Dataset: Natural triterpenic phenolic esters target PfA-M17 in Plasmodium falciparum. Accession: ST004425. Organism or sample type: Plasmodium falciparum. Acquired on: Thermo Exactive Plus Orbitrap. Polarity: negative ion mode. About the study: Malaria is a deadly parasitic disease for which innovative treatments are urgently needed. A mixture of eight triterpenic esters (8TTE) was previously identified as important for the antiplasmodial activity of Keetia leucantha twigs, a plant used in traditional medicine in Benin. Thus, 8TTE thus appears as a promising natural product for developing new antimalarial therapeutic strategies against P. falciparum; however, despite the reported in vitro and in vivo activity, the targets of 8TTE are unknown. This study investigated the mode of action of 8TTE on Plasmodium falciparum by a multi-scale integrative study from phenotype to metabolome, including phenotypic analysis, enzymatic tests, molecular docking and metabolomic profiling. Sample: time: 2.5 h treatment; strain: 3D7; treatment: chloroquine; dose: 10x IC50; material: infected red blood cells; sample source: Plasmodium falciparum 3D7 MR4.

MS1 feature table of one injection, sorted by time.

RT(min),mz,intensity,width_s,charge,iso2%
12.01,290.215,4.1e5,74,-,-
12.01,208.073,3.1e5,45,-,-
12.02,240.159,1.2e6,6,1,-
12.04,299.269,7.5e5,6,1,-
12.04,345.274,6.6e5,76,1,-
12.05,359.290,1.4e6,8,1,-
12.05,303.191,6.6e5,7,1,-
12.06,285.253,7.3e5,9,1,-
12.08,357.238,3.1e5,7,-,-
12.09,285.217,3.8e6,6,1,-
12.09,321.193,2.5e6,6,1,33
12.09,328.248,1.1e6,7,1,-
12.09,284.258,9.5e5,8,1,14
12.09,327.227,6.6e5,7,1,-
12.09,206.117,6.4e5,6,1,-
12.09,313.212,6.4e5,6,1,-
12.09,243.170,5.7e5,7,-,-
12.09,332.243,4.5e5,7,-,-
12.09,150.091,4.0e5,6,-,-
12.09,335.209,3.5e5,7,-,-
12.09,362.253,3.3e5,6,-,-
12.09,346.258,3.2e5,8,-,-
12.09,286.201,3.1e5,7,-,-
12.10,372.310,2.4e6,6,1,-
12.10,373.269,2.3e6,6,1,-
12.10,216.159,1.9e6,42,1,-
12.10,359.253,1.4e6,6,1,-
12.10,290.196,1.2e6,6,1,-
12.10,299.232,1.0e6,6,1,-
12.10,320.234,8.4e5,6,1,33
12.10,315.227,7.6e5,6,1,-
12.10,331.222,7.5e5,7,1,-
12.10,303.227,7.0e5,6,1,-
12.10,343.258,6.8e5,20,1,-
12.10,360.237,6.0e5,7,1,-
12.10,178.123,5.2e5,6,-,-
12.10,342.227,5.0e5,10,-,-
12.10,499.446,4.4e5,6,1,-
12.10,256.190,3.3e5,28,-,-
12.10,355.258,3.3e5,6,1,-
